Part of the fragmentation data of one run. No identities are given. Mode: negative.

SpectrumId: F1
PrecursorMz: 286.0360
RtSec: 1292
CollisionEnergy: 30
peak_list:
  59.0138: 100
  109.8813: 5
  201.9780: 14
  225.9785: 17

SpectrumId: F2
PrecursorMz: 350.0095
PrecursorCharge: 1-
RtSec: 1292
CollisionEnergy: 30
peak_list:
  59.0138: 23
  121.0294: 100
  182.7198: 8

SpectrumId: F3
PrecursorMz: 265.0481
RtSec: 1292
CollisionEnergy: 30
peak_list:
  51.5236: 19
  121.0295: 100
  157.9696: 18
  165.1159: 22

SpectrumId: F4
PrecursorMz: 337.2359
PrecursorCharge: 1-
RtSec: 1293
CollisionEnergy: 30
peak_list:
  62.9425: 20
  63.0289: 20
  233.2216: 20
  255.2326: 100

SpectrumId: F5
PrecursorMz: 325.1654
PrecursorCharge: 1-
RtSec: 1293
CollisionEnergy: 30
peak_list:
  53.9465: 31
  301.9169: 29
  325.1689: 100

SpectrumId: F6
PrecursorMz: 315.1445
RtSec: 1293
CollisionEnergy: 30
peak_list:
  52.0754: 54
  59.0140: 100
  224.0149: 58
  255.2330: 63

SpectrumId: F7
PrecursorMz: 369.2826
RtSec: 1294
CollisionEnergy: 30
peak_list:
  59.0140: 96
  63.9026: 26
  99.0089: 36
  113.1380: 33
  241.0801: 26
  273.9195: 26
  369.2860: 100

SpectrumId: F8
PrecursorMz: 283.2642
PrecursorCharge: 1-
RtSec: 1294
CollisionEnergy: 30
peak_list:
  283.2641: 100
  283.3293: 1
  283.3462: 1

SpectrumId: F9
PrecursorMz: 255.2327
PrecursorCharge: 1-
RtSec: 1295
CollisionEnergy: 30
peak_list:
  255.2035: 3
  255.2328: 100

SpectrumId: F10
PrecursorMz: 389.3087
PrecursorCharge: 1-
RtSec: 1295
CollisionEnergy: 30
peak_list:
  59.0138: 100

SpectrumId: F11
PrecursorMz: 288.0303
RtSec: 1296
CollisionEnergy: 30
peak_list:
  59.0139: 100
  203.9730: 15
  227.9730: 16
  228.9804: 4

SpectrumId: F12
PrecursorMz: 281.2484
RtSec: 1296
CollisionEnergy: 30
peak_list:
  66.8593: 1
  121.5076: 1
  145.5110: 1
  258.1902: 1
  281.2486: 100

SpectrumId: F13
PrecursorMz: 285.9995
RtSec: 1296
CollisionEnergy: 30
peak_list:
  59.0137: 100
  96.9848: 6
  201.9794: 16
  225.9804: 8

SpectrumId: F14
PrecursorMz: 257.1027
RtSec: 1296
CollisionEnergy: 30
peak_list:
  50.9936: 80
  257.1052: 100

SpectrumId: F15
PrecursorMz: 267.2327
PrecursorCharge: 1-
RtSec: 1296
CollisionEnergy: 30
peak_list:
  59.0137: 1
  61.9884: 1
  129.0557: 2
  160.8935: 1
  223.1684: 1
  223.2068: 1
  234.8720: 1
  267.2327: 100

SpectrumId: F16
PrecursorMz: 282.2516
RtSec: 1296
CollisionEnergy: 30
peak_list:
  53.0517: 6
  69.8625: 6
  93.9574: 7
  100.1949: 7
  282.2514: 100

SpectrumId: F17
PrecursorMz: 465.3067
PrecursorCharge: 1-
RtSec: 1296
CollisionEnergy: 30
peak_list:
  59.0138: 100
  61.6936: 10
  67.1778: 10
  151.6494: 11
  177.5287: 11
  182.3842: 11
  232.8819: 12
  405.2850: 29

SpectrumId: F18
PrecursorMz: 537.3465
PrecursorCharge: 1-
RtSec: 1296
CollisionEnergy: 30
peak_list:
  59.0136: 69
  127.9629: 84
  398.1856: 71
  413.4339: 70
  477.3253: 100

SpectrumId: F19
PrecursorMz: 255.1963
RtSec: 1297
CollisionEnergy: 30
peak_list:
  255.1628: 1
  255.2040: 3
  255.2328: 100

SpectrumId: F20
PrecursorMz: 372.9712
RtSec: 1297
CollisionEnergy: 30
peak_list:
  59.0140: 29
  61.9882: 100
  143.9918: 33
  162.8364: 13

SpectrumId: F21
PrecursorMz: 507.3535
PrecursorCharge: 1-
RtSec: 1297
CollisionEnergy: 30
peak_list:
  59.0139: 100
  163.8975: 23
  235.8678: 22
  331.3385: 25

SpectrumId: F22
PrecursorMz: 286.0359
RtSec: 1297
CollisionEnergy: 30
peak_list:
  58.9695: 8
  59.0138: 100
  71.0668: 7
  201.9790: 14
  225.9789: 18

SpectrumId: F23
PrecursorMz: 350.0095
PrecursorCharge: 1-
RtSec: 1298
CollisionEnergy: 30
peak_list:
  59.0138: 21
  61.9883: 5
  121.0294: 100

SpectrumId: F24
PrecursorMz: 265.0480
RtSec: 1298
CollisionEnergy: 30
peak_list:
  51.8523: 16
  60.7606: 15
  73.6100: 12
  74.1512: 17
  102.7244: 14
  121.0292: 100
  168.1469: 16
  232.5208: 13

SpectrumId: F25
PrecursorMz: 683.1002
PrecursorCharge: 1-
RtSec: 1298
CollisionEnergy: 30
peak_list:
  194.9836: 89
  195.2448: 90
  203.1414: 86
  266.9673: 84
  292.6869: 85
  304.7686: 96
  368.0595: 92
  452.3301: 86
  489.9478: 98
  604.8109: 100

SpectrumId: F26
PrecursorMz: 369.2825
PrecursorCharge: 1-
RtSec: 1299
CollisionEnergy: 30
peak_list:
  59.0138: 42
  74.0045: 19
  190.1332: 22
  240.9263: 22
  369.2837: 100

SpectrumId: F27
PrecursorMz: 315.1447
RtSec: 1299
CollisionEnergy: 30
peak_list:
  59.0139: 100
  61.9882: 72
  129.0549: 40
  232.0653: 46

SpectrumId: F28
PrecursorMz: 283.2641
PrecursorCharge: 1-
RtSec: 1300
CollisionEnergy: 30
peak_list:
  283.2642: 100
  283.3465: 1

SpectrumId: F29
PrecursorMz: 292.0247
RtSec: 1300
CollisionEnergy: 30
peak_list:
  59.0138: 41
  61.9883: 100
  193.1609: 24
  248.2022: 52

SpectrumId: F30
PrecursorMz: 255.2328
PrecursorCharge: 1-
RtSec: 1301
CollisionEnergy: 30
peak_list:
  255.1626: 1
  255.2043: 3
  255.2328: 100

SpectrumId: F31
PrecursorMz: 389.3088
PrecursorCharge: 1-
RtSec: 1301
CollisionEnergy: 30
peak_list:
  59.0138: 100

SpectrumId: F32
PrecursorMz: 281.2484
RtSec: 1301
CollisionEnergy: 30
peak_list:
  281.2485: 100
  281.3303: 1

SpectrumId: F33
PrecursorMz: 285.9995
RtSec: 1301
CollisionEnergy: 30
peak_list:
  59.0138: 100
  145.1824: 8
  201.9796: 12
  225.9787: 15

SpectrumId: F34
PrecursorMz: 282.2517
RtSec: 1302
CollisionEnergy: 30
peak_list:
  85.6908: 6
  103.1084: 6
  112.1301: 6
  282.2521: 100

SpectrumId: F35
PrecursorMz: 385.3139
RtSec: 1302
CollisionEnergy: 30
peak_list:
  244.8279: 66
  314.9119: 66
  341.3962: 58
  362.9140: 60
  369.2836: 94
  385.3137: 100

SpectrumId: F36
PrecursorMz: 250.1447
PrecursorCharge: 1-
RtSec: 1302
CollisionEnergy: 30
peak_list:
  74.9043: 18
  101.9001: 21
  207.9831: 19
  250.1446: 100

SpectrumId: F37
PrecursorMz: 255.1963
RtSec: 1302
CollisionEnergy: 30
peak_list:
  255.2041: 3
  255.2328: 100

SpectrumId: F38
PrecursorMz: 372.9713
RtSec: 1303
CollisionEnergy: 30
peak_list:
  59.0138: 16
  61.9882: 100
  143.9917: 30
  170.9229: 11

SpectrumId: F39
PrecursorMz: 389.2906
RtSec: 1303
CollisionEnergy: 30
peak_list:
  59.0138: 100

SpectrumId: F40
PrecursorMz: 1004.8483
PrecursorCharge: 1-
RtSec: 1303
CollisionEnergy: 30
peak_list:
  137.8633: 84
  374.3511: 100
  387.0736: 80
  994.2921: 98

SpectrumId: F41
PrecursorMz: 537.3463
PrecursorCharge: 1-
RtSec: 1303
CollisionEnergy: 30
peak_list:
  59.0141: 90
  176.9140: 56
  413.9073: 55
  477.3193: 100
  519.7805: 57

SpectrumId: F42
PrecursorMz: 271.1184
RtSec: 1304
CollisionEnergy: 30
peak_list:
  218.6158: 100

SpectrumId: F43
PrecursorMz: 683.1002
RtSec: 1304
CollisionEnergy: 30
peak_list:
  73.0890: 83
  77.4441: 100
  117.0439: 80
  221.6573: 93
  301.6355: 95
  333.8021: 79

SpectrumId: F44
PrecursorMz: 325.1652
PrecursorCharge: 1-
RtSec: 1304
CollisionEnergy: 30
peak_list:
  61.9883: 32
  65.9232: 27
  164.8762: 24
  188.1146: 26
  264.9117: 24
  325.1696: 100

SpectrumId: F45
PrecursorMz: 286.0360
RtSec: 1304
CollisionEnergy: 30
peak_list:
  54.9020: 7
  59.0138: 100
  105.0927: 6
  201.9779: 14
  225.9793: 13
  226.0619: 7

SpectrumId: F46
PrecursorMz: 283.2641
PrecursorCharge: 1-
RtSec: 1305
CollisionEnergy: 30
peak_list:
  283.1829: 1
  283.2641: 100
  283.3465: 1

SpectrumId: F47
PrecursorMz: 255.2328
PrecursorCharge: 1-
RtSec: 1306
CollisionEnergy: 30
peak_list:
  255.2038: 3
  255.2328: 100

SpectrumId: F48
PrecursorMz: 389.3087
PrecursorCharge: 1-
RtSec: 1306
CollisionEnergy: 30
peak_list:
  59.0139: 100

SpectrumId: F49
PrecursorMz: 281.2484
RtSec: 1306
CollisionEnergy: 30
peak_list:
  77.6739: 1
  87.6728: 1
  157.8867: 1
  281.2485: 100

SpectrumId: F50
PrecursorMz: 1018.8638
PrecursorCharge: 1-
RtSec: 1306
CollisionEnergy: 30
peak_list:
  193.8795: 92
  242.4196: 85
  253.5363: 95
  848.2646: 100

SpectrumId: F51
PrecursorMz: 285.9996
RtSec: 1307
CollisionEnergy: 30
peak_list:
  59.0138: 100
  201.9791: 15
  225.9775: 15

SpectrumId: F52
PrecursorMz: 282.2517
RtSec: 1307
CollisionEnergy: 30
peak_list:
  51.2990: 5
  68.3875: 5
  227.9169: 4
  231.8494: 5
  282.2520: 100

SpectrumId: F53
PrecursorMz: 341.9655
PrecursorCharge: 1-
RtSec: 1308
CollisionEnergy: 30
peak_list:
  68.9958: 11
  71.9496: 8
  106.9980: 7
  112.9855: 100

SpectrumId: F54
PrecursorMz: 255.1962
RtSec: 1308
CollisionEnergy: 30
peak_list:
  255.2041: 3
  255.2328: 100

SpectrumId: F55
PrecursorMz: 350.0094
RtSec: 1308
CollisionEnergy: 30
peak_list:
  59.0138: 45
  86.9817: 13
  108.8539: 12
  121.0294: 100

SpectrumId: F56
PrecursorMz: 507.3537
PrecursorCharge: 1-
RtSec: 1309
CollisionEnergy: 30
peak_list:
  57.7943: 18
  59.0138: 100
  62.6297: 21
  65.5668: 16
  119.6038: 18
  131.7563: 16
  144.7532: 16
  447.3338: 19

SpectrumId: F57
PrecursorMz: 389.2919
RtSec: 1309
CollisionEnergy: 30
peak_list:
  59.0138: 100

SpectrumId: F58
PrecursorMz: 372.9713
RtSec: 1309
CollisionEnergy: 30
peak_list:
  59.0139: 26
  61.9883: 100
  143.9913: 21
  160.1268: 14
  201.1059: 11

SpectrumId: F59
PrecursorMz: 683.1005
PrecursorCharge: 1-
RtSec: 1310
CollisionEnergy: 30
peak_list:
  206.9579: 84
  311.3464: 87
  470.5721: 100
  528.2982: 93

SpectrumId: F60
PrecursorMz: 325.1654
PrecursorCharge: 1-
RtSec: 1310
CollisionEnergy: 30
peak_list:
  52.7949: 100
  261.2135: 81

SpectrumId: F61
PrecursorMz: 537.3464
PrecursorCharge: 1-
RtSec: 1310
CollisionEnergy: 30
peak_list:
  59.0136: 99
  83.9026: 39
  137.9844: 46
  149.8782: 46
  325.9263: 41
  442.0411: 48
  477.3269: 100

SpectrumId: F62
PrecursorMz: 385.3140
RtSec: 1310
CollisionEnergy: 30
peak_list:
  68.7123: 43
  92.4011: 42
  122.1708: 55
  122.5190: 54
  202.2928: 51
  369.2829: 58
  385.3148: 100

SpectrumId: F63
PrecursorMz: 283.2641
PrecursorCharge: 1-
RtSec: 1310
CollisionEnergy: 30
peak_list:
  283.1833: 1
  283.2641: 100
  283.3469: 1

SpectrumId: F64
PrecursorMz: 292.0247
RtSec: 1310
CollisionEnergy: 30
peak_list:
  59.0139: 28
  61.9882: 100
  67.1010: 10
  182.2114: 11
  193.1593: 20
  248.2027: 33

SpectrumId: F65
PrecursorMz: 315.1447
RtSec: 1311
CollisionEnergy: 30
peak_list:
  59.0139: 84
  60.0555: 43
  61.9884: 100
  190.8532: 43
  224.0112: 39
  226.0827: 43
  255.2323: 41

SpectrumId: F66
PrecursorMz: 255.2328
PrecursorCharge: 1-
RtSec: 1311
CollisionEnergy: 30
peak_list:
  255.1630: 1
  255.2040: 3
  255.2327: 100

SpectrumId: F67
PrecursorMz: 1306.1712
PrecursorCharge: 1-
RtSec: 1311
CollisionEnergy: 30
peak_list:
  161.1709: 94
  531.7291: 100

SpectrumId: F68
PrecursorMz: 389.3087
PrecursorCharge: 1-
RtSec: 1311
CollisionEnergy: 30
peak_list:
  59.0139: 100

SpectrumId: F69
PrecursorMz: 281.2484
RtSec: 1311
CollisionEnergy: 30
peak_list:
  67.0318: 1
  167.9421: 1
  232.2059: 1
  264.1922: 1
  281.2485: 100

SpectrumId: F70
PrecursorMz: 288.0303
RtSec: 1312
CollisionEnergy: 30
peak_list:
  59.0139: 100
  203.9730: 14
  227.9731: 16
  228.9803: 4

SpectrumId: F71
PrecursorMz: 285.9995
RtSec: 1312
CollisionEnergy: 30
peak_list:
  59.0138: 100
  84.9824: 8
  201.9794: 10
  225.9783: 16

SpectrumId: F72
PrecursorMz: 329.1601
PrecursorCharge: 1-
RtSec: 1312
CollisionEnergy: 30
peak_list:
  59.0137: 100
  123.9408: 52
  311.1750: 48
  329.1597: 73

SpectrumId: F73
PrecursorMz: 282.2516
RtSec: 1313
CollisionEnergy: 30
peak_list:
  140.8653: 5
  152.1386: 5
  167.9928: 5
  196.8074: 5
  282.2521: 100

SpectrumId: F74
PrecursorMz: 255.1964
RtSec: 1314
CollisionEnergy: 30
peak_list:
  255.1626: 1
  255.2042: 3
  255.2327: 100

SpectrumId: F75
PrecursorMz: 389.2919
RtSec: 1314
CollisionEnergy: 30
peak_list:
  59.0138: 100

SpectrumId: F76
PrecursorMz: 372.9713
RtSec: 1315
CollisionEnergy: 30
peak_list:
  59.0137: 14
  61.9883: 100
  143.9916: 40
  205.1159: 11

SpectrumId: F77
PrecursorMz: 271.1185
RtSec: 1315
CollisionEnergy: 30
peak_list:
  227.1301: 51
  271.1197: 100

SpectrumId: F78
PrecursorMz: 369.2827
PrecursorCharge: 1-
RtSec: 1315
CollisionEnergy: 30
peak_list:
  59.0138: 30
  99.0089: 33
  183.7820: 14
  287.9951: 15
  320.1262: 15
  369.2822: 100

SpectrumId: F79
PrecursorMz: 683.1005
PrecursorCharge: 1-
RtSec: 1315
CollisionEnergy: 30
peak_list:
  100.9249: 94
  111.0968: 93
  211.2413: 98
  401.3317: 100

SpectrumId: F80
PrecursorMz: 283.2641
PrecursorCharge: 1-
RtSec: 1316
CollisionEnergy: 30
peak_list:
  283.1833: 1
  283.2641: 100
  283.3465: 1

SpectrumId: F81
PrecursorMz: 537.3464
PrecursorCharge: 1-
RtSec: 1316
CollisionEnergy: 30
peak_list:
  59.0138: 100
  63.0093: 47
  171.2166: 56
  451.2953: 57
  477.3255: 63

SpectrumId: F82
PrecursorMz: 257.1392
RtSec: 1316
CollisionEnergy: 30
peak_list:
  133.1577: 50
  145.1098: 50
  152.0965: 51
  203.9738: 100
  257.1377: 65

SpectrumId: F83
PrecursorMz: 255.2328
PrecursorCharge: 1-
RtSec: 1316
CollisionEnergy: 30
peak_list:
  255.1629: 1
  255.2045: 2
  255.2328: 100

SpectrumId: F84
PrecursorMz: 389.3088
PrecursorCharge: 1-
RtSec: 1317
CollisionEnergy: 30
peak_list:
  59.0139: 100

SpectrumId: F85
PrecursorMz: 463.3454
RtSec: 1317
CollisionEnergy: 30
peak_list:
  59.0139: 40
  205.1477: 12
  283.2643: 100
  403.3060: 16

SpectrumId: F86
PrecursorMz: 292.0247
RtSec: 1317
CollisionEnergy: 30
peak_list:
  59.0139: 22
  61.9882: 100
  193.1599: 11
  248.2032: 27

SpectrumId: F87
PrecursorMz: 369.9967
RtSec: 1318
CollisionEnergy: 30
peak_list:
  59.0139: 100
  99.0089: 62
  141.0170: 71
  190.1150: 30
  200.0390: 30
  231.2783: 29

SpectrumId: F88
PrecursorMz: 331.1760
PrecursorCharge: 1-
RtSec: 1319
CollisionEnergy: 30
peak_list:
  59.0137: 100
  109.9714: 39
  283.1262: 39
  300.6993: 39

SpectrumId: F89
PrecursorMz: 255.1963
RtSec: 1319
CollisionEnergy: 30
peak_list:
  255.1628: 1
  255.2045: 3
  255.2328: 100

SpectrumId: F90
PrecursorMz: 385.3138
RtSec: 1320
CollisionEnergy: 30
peak_list:
  58.2198: 43
  73.4691: 41
  92.0313: 39
  150.5568: 40
  204.3218: 47
  218.7282: 48
  369.2849: 100
  385.3126: 53

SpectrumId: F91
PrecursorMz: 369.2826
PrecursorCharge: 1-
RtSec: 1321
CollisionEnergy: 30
peak_list:
  59.0140: 18
  75.1042: 16
  99.0089: 48
  293.1963: 22
  322.8555: 16
  369.2821: 100

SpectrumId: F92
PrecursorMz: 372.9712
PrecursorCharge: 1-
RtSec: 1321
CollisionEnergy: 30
peak_list:
  59.0139: 14
  61.9883: 100
  143.9914: 37
  215.7651: 10
  274.7578: 11

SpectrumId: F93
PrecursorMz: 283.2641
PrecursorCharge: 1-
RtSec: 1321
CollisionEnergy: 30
peak_list:
  283.2642: 100
  283.3292: 1
  283.3463: 1

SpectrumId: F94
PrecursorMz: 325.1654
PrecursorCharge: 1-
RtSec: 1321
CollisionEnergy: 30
peak_list:
  53.9283: 78
  61.9883: 100
  151.1081: 68
  225.1482: 97

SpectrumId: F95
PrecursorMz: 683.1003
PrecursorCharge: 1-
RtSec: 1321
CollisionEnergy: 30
peak_list:
  110.9935: 100
  402.1056: 83
  461.3099: 80
  622.5797: 91

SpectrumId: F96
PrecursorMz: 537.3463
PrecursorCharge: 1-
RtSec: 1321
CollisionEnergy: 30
peak_list:
  59.0138: 100
  61.4996: 47
  70.1518: 43
  71.6204: 44
  87.4960: 41
  338.9175: 42
  477.3282: 70

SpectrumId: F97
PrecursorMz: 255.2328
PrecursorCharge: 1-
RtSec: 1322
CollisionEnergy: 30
peak_list:
  255.2045: 3
  255.2328: 100

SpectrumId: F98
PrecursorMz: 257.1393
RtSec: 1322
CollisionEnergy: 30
peak_list:
  143.9521: 100
  203.9742: 99

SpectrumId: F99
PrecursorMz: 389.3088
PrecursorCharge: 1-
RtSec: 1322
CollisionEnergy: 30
peak_list:
  59.0139: 100

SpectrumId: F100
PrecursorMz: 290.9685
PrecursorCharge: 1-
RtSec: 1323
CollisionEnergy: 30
peak_list:
  59.0138: 6
  61.9884: 100
  184.9545: 4

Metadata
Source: Caenorhabditis elegans
Acquired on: Thermo Orbitrap ID-X Tribrid
Sample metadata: time: day 1 adult; material: whole worms (day 1 adults); method: negative mode lipidomics, C18; genotype: wild type; medium: NGM plates with OP50, 51 mM NaCl; sample source: C.Elegans tissue
Title: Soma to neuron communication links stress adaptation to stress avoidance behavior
